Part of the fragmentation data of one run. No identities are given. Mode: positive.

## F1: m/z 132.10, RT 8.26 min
55.93 = 16%; 56.93 = 2%; 61.93 = 3%; 62.93 = 9%; 71.93 = 12%; 72.93 = 16%; 72.94 = 10%; 73.94 = 12%; 89.94 = 5%; 90.90 = 100%; 90.94 = 7%; 103.95 = 4%; 113.95 = 4%; 131.93 = 8%; 131.93 = 7%

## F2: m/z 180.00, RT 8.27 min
120.95 = 82%; 180.06 = 100%; 180.10 = 100%

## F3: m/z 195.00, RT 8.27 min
55.93 = 51%; 121.07 = 100%; 136.05 = 27%; 163.07 = 58%; 195.09 = 63%; 195.10 = 63%

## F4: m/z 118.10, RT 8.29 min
55.93 = 27%; 56.94 = 5%; 57.93 = 3%; 58.06 = 83%; 59.07 = 21%; 59.93 = 3%; 71.93 = 40%; 72.94 = 100%; 76.93 = 10%; 89.94 = 21%; 118.09 = 60%

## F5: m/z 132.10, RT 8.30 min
55.93 = 13%; 56.94 = 3%; 62.93 = 14%; 71.93 = 12%; 72.93 = 34%; 73.94 = 18%; 89.94 = 15%; 90.90 = 100%; 90.94 = 3%; 113.95 = 7%; 131.93 = 27%

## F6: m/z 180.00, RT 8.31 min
180.08 = 100%

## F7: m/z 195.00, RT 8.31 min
55.93 = 8%; 107.05 = 11%; 108.05 = 11%; 136.05 = 36%; 177.09 = 14%; 195.10 = 79%; 195.12 = 100%

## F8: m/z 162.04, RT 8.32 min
70.07 = 12%; 73.03 = 100%; 98.96 = 3%; 116.06 = 3%; 116.07 = 25%; 126.96 = 3%; 144.07 = 18%; 162.07 = 29%; 162.08 = 28%; 162.13 = 4%

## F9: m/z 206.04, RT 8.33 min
73.03 = 100%

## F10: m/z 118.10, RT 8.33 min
55.93 = 28%; 56.05 = 2%; 58.06 = 72%; 58.95 = 4%; 59.07 = 22%; 59.93 = 4%; 71.93 = 45%; 72.94 = 100%; 76.92 = 6%; 89.94 = 28%; 89.98 = 4%; 118.08 = 77%

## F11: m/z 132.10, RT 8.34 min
55.93 = 16%; 56.94 = 2%; 62.93 = 12%; 62.98 = 4%; 71.93 = 7%; 72.93 = 21%; 73.94 = 11%; 89.94 = 19%; 90.90 = 100%; 90.94 = 12%; 103.95 = 14%; 113.96 = 11%; 131.93 = 15%; 131.97 = 5%

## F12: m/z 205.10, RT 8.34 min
205.11 = 100%

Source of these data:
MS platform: ABI Sciex 5600 TripleTOF
Preparation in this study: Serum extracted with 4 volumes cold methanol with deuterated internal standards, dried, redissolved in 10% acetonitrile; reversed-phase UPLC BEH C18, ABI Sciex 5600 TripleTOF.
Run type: standard
This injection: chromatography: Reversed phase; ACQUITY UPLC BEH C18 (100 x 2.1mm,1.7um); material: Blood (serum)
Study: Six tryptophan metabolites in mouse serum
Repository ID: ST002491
